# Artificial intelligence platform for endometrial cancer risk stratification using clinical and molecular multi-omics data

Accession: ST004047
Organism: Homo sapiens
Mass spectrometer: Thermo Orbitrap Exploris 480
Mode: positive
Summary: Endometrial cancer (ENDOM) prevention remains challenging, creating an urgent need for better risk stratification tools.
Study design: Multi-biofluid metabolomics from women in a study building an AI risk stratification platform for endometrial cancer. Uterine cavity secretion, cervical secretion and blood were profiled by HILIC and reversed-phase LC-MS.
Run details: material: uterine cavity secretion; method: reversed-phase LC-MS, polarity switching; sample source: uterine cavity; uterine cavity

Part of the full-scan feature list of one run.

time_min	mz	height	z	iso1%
4.04	695.501	1.7e6	-	-
4.04	1004.289	1.7e6	1	87
4.04	1004.688	1.7e6	-	-
4.04	957.484	1.5e6	-	-
4.04	676.494	1.2e6	-	-
4.04	691.215	1.2e6	-	-
4.04	1005.891	1.2e6	1	81
4.04	619.568	1.1e6	-	-
4.04	1007.508	1.1e6	-	-
4.04	397.226	1.1e6	-	-
4.04	630.073	1.1e6	-	-
4.04	676.780	9.9e5	-	-
4.04	719.938	9.5e5	-	-
4.04	720.224	9.5e5	-	-
4.04	984.898	9.3e5	-	-
4.04	720.369	9.3e5	-	-
4.04	252.084	9.1e5	-	-
4.04	1000.692	8.8e5	-	-
4.04	196.094	8.7e5	-	-
4.04	814.919	8.6e5	2	130
4.04	1007.911	8.6e5	-	-
4.04	707.790	8.5e5	-	-
4.04	99.531	7.8e5	-	-
4.04	152.070	7.7e5	-	-
4.04	247.165	7.6e5	-	-
4.04	1007.306	7.4e5	-	-
4.04	180.065	6.9e5	-	-
4.04	830.909	6.7e5	-	-
4.04	117.022	6.2e5	-	-
4.04	615.816	6.1e5	-	-
4.04	1013.702	5.1e5	-	-
4.05	269.147	2.6e6	-	-
4.05	648.369	1.7e6	2	74
4.05	490.285	1.7e6	-	-
4.05	832.085	1.6e6	-	-
4.05	1008.683	1.0e6	-	-
4.05	641.449	9.1e5	-	-
4.05	495.240	7.8e5	-	-
4.05	521.257	7.7e5	-	-
4.05	191.995	5.7e5	-	-
4.05	179.076	5.4e5	-	-
4.05	816.248	5.1e5	-	-
4.06	298.097	9.4e6	1	14
4.06	287.100	3.3e6	1	18
4.06	265.119	2.6e6	-	-
4.06	840.094	1.1e6	-	-
4.06	810.916	9.7e5	-	-
4.06	141.005	8.5e5	-	-
4.06	86.060	8.4e5	-	-
4.06	130.050	7.6e5	-	-
4.06	853.777	7.0e5	-	-
4.06	1010.095	6.8e5	-	-
4.06	609.816	6.7e5	2	82
4.06	889.121	5.6e5	-	-
4.07	481.262	7.9e6	1	22
4.07	459.280	3.5e6	1	28
4.07	413.249	2.6e6	-	-
4.07	154.123	2.2e6	-	-
4.07	497.236	2.0e6	-	-
4.07	418.205	1.7e6	-	-
4.07	138.091	1.5e6	-	-
4.07	721.648	7.6e5	-	-
4.07	996.903	6.2e5	-	-
4.07	128.951	5.6e5	-	-
4.07	822.027	5.2e5	-	-
4.08	1009.294	1.3e6	-	-
4.08	356.186	8.7e5	-	-
4.08	996.702	5.9e5	-	-
4.09	617.823	3.9e6	2	56
4.09	580.354	2.9e6	1	26
4.09	747.912	2.5e6	2	88
4.09	263.139	2.4e6	-	-
4.09	177.044	2.3e6	-	-
4.09	585.309	1.2e6	-	-
4.09	498.944	1.0e6	3	77
4.09	257.100	8.9e5	-	-
4.09	1021.912	7.3e5	-	-
4.09	1021.512	7.1e5	-	-
4.09	715.364	6.5e5	-	-
4.09	1021.311	6.3e5	-	-
4.09	834.753	5.6e5	-	-
4.09	997.106	5.2e5	-	-
4.09	285.121	5.1e5	-	-
4.09	220.154	5.0e5	-	-
4.11	823.595	7.2e6	-	-
4.11	988.313	7.0e6	-	-
4.11	988.113	6.6e6	1	11
4.11	617.948	5.4e6	-	-
4.11	988.514	5.3e6	-	-
4.11	618.074	5.3e6	-	-
4.11	823.428	5.2e6	3	105
4.11	987.912	5.1e6	1	36
4.11	706.083	4.8e6	-	-
4.11	823.929	4.5e6	-	-
4.11	705.939	4.3e6	-	-
4.11	706.226	4.0e6	-	-
4.11	618.199	3.9e6	-	-
4.11	988.714	3.7e6	-	-
4.11	706.369	3.5e6	-	-
4.11	823.261	2.5e6	1	61
4.11	186.087	2.2e6	-	-
4.11	242.136	2.2e6	-	-
4.11	987.712	2.0e6	-	-
4.11	549.400	1.9e6	-	-
4.11	706.512	1.9e6	-	-
4.11	549.511	1.7e6	-	-
4.11	705.795	1.6e6	-	-
4.11	618.450	1.2e6	-	-
4.11	617.698	1.0e6	-	-
4.11	992.309	8.7e5	-	-
4.11	992.912	8.5e5	-	-
4.11	680.853	5.3e5	2	117
4.12	80.050	2.2e6	-	-
4.12	549.288	1.3e6	3	89
4.12	560.328	1.2e6	-	-
4.12	565.283	9.3e5	-	-
4.12	549.733	8.9e5	-	-
4.12	992.709	7.5e5	-	-
4.12	640.338	7.2e5	-	-
4.12	618.575	6.9e5	-	-
4.12	640.137	5.6e5	-	-
4.13	206.118	2.4e6	-	-
4.13	184.082	1.7e6	-	-
4.13	645.336	1.3e6	2	53
4.13	534.312	1.3e6	1	27
4.13	275.143	1.2e6	-	-
4.13	516.791	1.2e6	2	51
4.13	380.183	1.2e6	-	-
4.13	327.159	7.4e5	-	-
4.13	416.249	7.2e5	-	-
4.13	851.428	5.9e5	3	79
4.13	539.267	5.7e5	-	-
4.13	701.838	5.7e5	-	-
4.14	215.125	8.0e6	1	11
4.14	525.288	6.2e6	1	26
4.14	874.415	3.7e6	1	42
4.14	503.306	2.5e6	1	22
4.14	541.262	1.7e6	-	-
4.14	157.170	7.8e5	-	-
4.14	896.397	7.0e5	-	-
4.14	588.324	6.5e5	-	-
4.15	577.332	3.2e6	2	63
4.15	457.276	2.9e6	1	20
4.15	624.380	2.3e6	1	23
4.15	209.115	1.7e6	-	-
4.15	180.979	1.5e6	-	-
4.15	462.231	1.4e6	-	-
4.15	245.059	1.3e6	-	-
4.15	107.086	9.0e5	-	-
4.15	999.505	8.1e5	-	-
4.15	465.756	6.7e5	-	-
4.15	151.112	6.5e5	-	-
4.15	629.335	6.2e5	-	-
4.15	832.588	6.1e5	2	79
4.15	713.934	6.1e5	-	-
4.15	198.989	5.5e5	-	-
4.15	999.304	5.3e5	-	-
4.16	402.270	1.4e6	-	-
4.16	474.292	1.1e6	1	24
4.16	717.705	9.3e5	3	94
4.16	832.755	7.4e5	2	57
4.16	701.336	6.8e5	-	-
4.17	604.354	1.4e6	1	37
4.17	538.781	9.0e5	-	-
4.17	541.751	7.6e5	2	70
4.17	301.126	6.5e5	-	-
4.17	377.146	5.8e5	-	-
4.17	718.707	5.0e5	-	-
4.18	334.140	1.6e6	1	18
4.18	578.337	1.3e6	1	19
4.18	202.089	8.9e5	-	-
4.18	609.310	8.3e5	-	-
4.18	832.922	7.4e5	-	-
4.18	362.242	5.9e5	-	-
4.18	728.634	5.9e5	-	-
4.18	451.219	5.8e5	-	-
4.18	999.704	5.7e5	-	-
4.19	569.314	3.7e6	-	-
4.19	547.333	1.6e6	1	27
4.19	619.325	1.4e6	2	63
4.19	585.289	9.6e5	1	31
4.19	681.596	5.2e5	-	-
4.21	591.810	1.9e6	2	63
4.21	668.406	1.1e6	1	29
4.21	198.076	5.8e5	-	-
4.22	774.399	2.6e6	1	40
4.22	760.894	1.8e6	2	68
4.22	243.134	1.3e6	-	-
4.22	760.644	1.1e6	2	145
4.22	609.118	5.9e5	-	-
4.22	796.380	5.3e5	-	-
4.22	394.875	5.2e5	3	62
4.23	501.302	2.5e6	1	25
4.23	347.124	1.8e6	1	22
4.23	648.380	1.7e6	1	29
4.23	777.722	9.8e5	3	94
4.23	506.258	8.1e5	-	-
4.23	653.335	8.0e5	1	38
4.23	583.794	6.0e5	2	49
4.23	348.108	5.6e5	-	-
